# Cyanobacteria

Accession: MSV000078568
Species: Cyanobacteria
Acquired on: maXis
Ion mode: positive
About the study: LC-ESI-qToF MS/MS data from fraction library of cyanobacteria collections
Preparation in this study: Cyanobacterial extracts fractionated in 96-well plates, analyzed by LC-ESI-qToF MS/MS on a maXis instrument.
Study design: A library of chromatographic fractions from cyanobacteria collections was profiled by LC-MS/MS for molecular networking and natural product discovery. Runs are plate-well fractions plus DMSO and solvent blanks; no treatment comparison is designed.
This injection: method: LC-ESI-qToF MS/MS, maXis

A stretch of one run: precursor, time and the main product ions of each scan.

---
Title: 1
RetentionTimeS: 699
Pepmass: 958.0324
m_z: [122.095,135.006,158.971,217.104,226.953,279.194,286.985,307.084,360.957,368.877,372.239,375.264,446.435,486.443,488.446,494.566,495.387,495.570,496.382,496.571,572.043,954.662,954.733,955.643]
ab: [0.02,0.03,0.04,0.02,0.04,0.03,0.02,0.02,0.02,0.02,0.02,0.02,0.05,0.06,0.03,1.00,0.03,0.27,0.02,0.13,0.03,0.04,0.03,0.02]

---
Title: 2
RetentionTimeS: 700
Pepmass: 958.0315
m_z: [134.017,226.951,227.951,265.951,324.204,357.753,369.039,380.189,407.201,438.516,446.445,464.323,486.430,487.444,491.180,494.261,494.566,495.566,496.576,557.342,605.327,615.497,622.888,937.525,953.647,954.683,955.675,955.778]
ab: [0.03,0.10,0.03,0.03,0.03,0.03,0.03,0.03,0.03,0.03,0.05,0.03,0.11,0.05,0.03,0.03,1.00,0.52,0.12,0.04,0.03,0.03,0.03,0.03,0.03,0.06,0.07,0.03]

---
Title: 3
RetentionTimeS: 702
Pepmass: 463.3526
m_z: [107.966,149.033,158.961,177.083,215.095,226.953,239.147,243.933,274.110,328.134,332.215,393.212,394.202,399.127,416.392,443.264,460.437,460.479,461.364,461.398,461.791]
ab: [0.71,0.89,0.92,0.56,0.62,0.53,0.60,0.53,0.58,0.52,0.62,0.92,0.48,0.75,0.75,0.51,0.51,0.38,0.62,1.00,0.58]

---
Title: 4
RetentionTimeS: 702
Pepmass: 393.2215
m_z: [149.018,157.120,158.964,183.060,226.950,259.110,315.190,327.241,340.993,379.296,390.211,391.196,391.212,391.256,391.315]
ab: [0.46,0.56,0.68,0.44,0.87,0.41,0.48,0.58,0.48,0.44,0.46,0.76,0.78,1.00,0.60]

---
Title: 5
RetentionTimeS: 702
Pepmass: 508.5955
m_z: [96.044,141.055,165.015,165.165,254.281,281.189,283.253,293.275,299.246,371.171,418.440,418.485,423.211,441.291,446.436,447.441,448.444,460.249,461.338,465.535,469.264,469.330,470.391,476.263,505.514,506.419,506.454,506.533]
ab: [0.09,0.08,0.08,0.09,0.15,0.15,0.10,0.08,0.08,0.15,0.15,0.08,0.08,0.16,1.00,0.19,0.13,0.08,0.08,0.09,0.09,0.09,0.08,0.08,0.09,0.14,0.09,0.09]

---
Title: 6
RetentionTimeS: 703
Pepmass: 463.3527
m_z: [107.970,127.147,131.995,158.960,167.040,171.067,224.942,226.950,246.100,254.278,256.960,277.175,292.280,293.151,295.267,309.120,328.960,378.189,393.205,419.326,419.442,425.239,457.079,460.296,461.234,461.366,461.396,461.480]
ab: [0.45,0.38,0.58,0.96,0.40,0.38,0.48,1.00,0.34,0.34,0.44,0.43,0.43,0.41,0.51,0.37,0.35,0.38,1.00,0.39,0.49,0.35,0.40,0.41,0.39,0.78,0.45,0.43]

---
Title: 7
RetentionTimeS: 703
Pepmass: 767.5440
m_z: [123.086,133.060,152.130,172.060,226.952,245.099,265.963,289.227,290.110,351.279,362.933,363.934,463.228,463.296,463.307,473.362,496.186,498.907,543.269,544.274,566.883,634.673,634.880,655.396,656.391,730.478,765.081,765.546]
ab: [0.10,0.11,0.10,0.11,0.43,0.11,0.10,0.11,0.11,0.10,0.14,0.11,0.10,0.24,0.14,0.11,0.12,0.21,1.00,0.22,0.14,0.11,0.15,0.61,0.19,0.10,0.12,0.20]

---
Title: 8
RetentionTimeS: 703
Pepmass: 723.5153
m_z: [121.055,138.133,152.072,184.892,226.949,235.201,253.255,345.283,374.095,378.967,419.275,430.926,481.241,499.248,501.442,566.484,611.370,612.362,660.517,685.431,717.636,719.502,719.832,720.532,720.570,721.525,721.544,721.615]
ab: [0.15,0.15,0.15,0.15,0.27,0.16,0.15,0.16,0.15,0.15,0.45,0.16,0.20,1.00,0.15,0.15,0.40,0.19,0.18,0.24,0.16,0.19,0.17,0.31,0.20,0.33,0.25,0.27]

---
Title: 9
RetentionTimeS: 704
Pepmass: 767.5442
m_z: [151.128,158.963,226.952,266.974,319.230,362.931,401.260,430.915,440.952,463.304,465.304,498.899,537.467,543.271,544.268,545.254,561.779,566.893,634.860,655.397,656.408,657.392,684.408,733.694,764.533,764.582,765.508,765.552]
ab: [0.24,0.33,0.82,0.22,0.24,0.35,0.24,0.41,0.19,0.68,0.18,0.70,0.19,1.00,0.43,0.18,0.22,0.49,0.20,0.99,0.60,0.23,0.18,0.25,0.27,0.28,0.20,0.38]

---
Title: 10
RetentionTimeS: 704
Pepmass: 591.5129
m_z: [139.099,149.081,161.067,185.114,221.145,251.176,283.960,339.031,403.320,433.767,434.335,447.257,454.095,454.986,483.419,492.556,511.459,519.966,525.294,531.476,539.468,557.469,558.484,588.443,588.490,589.349,589.414,589.486]
ab: [0.19,0.18,0.21,0.20,0.22,0.22,0.22,0.19,0.25,0.19,0.27,0.18,0.21,0.21,0.19,0.23,0.20,0.19,0.40,0.20,0.26,0.78,0.81,0.22,0.24,0.36,0.37,1.00]

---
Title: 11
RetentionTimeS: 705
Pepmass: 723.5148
m_z: [125.112,130.162,182.891,216.923,217.109,226.953,265.964,281.191,341.218,416.360,419.275,420.297,437.341,447.903,499.245,500.242,611.369,612.356,645.582,654.509,654.937,683.482,685.426,686.446,719.563,719.836,720.816,721.547]
ab: [0.13,0.12,0.13,0.11,0.18,0.20,0.12,0.11,0.13,0.13,0.56,0.12,0.12,0.23,1.00,0.33,0.58,0.12,0.11,0.12,0.12,0.12,0.31,0.15,0.25,0.11,0.20,0.29]

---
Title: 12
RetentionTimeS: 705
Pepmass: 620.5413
m_z: [129.007,173.077,176.145,185.109,195.109,235.131,252.148,262.191,293.227,314.241,323.266,325.283,327.213,352.903,367.225,379.293,520.601,537.260,549.477,550.487,556.487,581.472,602.507,617.507,618.363,618.442,618.515,618.674]
ab: [0.52,0.51,0.47,0.47,0.51,0.75,0.45,0.44,0.41,0.42,0.47,0.42,0.50,0.46,0.44,0.42,0.43,0.48,0.88,0.50,0.54,0.63,0.58,1.00,0.53,0.81,0.78,0.47]
